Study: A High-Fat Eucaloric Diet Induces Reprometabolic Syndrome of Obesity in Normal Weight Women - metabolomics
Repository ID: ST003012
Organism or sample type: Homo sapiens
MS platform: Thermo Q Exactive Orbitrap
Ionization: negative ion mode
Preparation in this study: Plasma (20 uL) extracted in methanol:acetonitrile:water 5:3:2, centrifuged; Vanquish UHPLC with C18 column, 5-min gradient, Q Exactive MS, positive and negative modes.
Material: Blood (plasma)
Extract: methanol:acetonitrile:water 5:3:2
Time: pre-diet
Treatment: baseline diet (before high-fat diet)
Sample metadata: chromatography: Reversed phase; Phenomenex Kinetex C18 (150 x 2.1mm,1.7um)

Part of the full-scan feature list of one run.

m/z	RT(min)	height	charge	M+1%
168.951	1.71	1.2e5	-	-
302.912	1.71	6.9e4	-	-
304.928	1.71	6.1e4	-	-
222.903	1.71	5.6e4	-	-
284.886	1.71	4.7e4	-	-
290.891	1.71	4.5e4	-	-
246.929	1.71	4.1e4	-	-
262.904	1.71	3.9e4	-	-
160.948	1.71	3.4e4	-	-
117.018	1.71	2.4e4	-	-
314.917	1.71	2.4e4	-	-
324.906	1.71	2.3e4	-	-
248.940	1.71	5.5e4	-	-
216.898	1.71	5.0e4	-	-
166.936	1.71	4.9e4	-	-
180.939	1.71	3.7e4	-	-
288.875	1.71	2.6e4	-	-
370.899	1.71	2.4e4	-	-
159.102	1.72	2.4e5	-	-
234.924	1.72	2.2e5	-	-
229.144	1.72	1.6e5	-	-
200.923	1.72	1.4e5	-	-
256.920	1.72	1.2e5	-	-
116.958	1.72	6.6e4	-	-
257.066	1.72	5.5e4	-	-
222.872	1.72	4.9e4	-	-
278.902	1.72	3.3e4	-	-
294.875	1.72	2.5e4	-	-
118.013	1.72	2.4e4	-	-
144.029	1.72	2.3e4	-	-
240.917	1.72	2.1e4	-	-
171.102	1.73	3.5e5	1	10
149.060	1.73	3.5e5	-	-
246.075	1.73	3.1e5	2	24
206.929	1.73	8.6e4	-	-
274.917	1.73	4.2e4	-	-
214.939	1.73	3.7e4	-	-
268.912	1.73	3.1e4	-	-
93.027	1.73	2.2e4	-	-
288.954	1.73	2.2e4	-	-
272.901	1.73	2.1e4	-	-
232.059	1.73	2.6e5	2	23
526.350	1.73	1.1e5	-	-
134.046	1.73	8.0e4	-	-
317.115	1.73	6.4e4	-	-
109.003	1.73	2.4e4	-	-
236.971	1.73	2.2e4	-	-
225.070	1.74	3.5e5	-	-
240.083	1.74	1.9e5	-	-
178.066	1.74	1.2e5	-	-
200.129	1.74	1.0e5	-	-
169.086	1.74	9.6e4	-	-
96.959	1.74	5.9e4	-	-
73.039	1.74	4.8e4	-	-
225.064	1.74	4.3e5	1	15
125.034	1.74	3.6e5	-	-
107.024	1.74	3.5e5	-	-
243.160	1.74	2.6e5	-	-
108.019	1.74	2.3e5	-	-
299.071	1.74	2.1e5	-	-
287.044	1.74	2.1e5	-	-
140.045	1.74	2.1e5	-	-
241.038	1.74	1.8e5	-	-
131.081	1.74	1.7e5	-	-
152.046	1.74	1.6e5	-	-
310.659	1.74	1.5e5	-	-
154.061	1.74	1.5e5	-	-
129.029	1.74	1.4e5	-	-
127.112	1.74	1.2e5	-	-
101.034	1.74	1.2e5	-	-
150.030	1.74	1.1e5	-	-
293.052	1.74	1.1e5	-	-
245.140	1.74	1.1e5	-	-
138.030	1.74	1.1e5	-	-
146.035	1.74	1.0e5	-	-
143.045	1.74	1.0e5	-	-
541.266	1.74	9.9e4	-	-
155.045	1.74	9.9e4	-	-
150.946	1.74	9.3e4	-	-
315.182	1.74	8.8e4	-	-
141.029	1.74	8.5e4	-	-
169.061	1.74	8.5e4	-	-
309.026	1.74	8.4e4	-	-
321.148	1.74	7.9e4	-	-
137.046	1.74	7.5e4	-	-
235.974	1.74	7.5e4	-	-
79.956	1.74	7.3e4	-	-
164.071	1.74	6.8e4	-	-
182.056	1.74	5.7e4	-	-
232.966	1.74	5.3e4	-	-
221.958	1.74	5.2e4	-	-
168.041	1.74	4.9e4	-	-
253.145	1.74	4.7e4	-	-
117.066	1.74	4.7e4	-	-
177.967	1.74	4.5e4	-	-
194.057	1.74	4.2e4	-	-
216.918	1.74	3.8e4	-	-
215.129	1.74	3.7e4	-	-
347.003	1.74	3.7e4	-	-
128.045	1.74	3.6e4	-	-
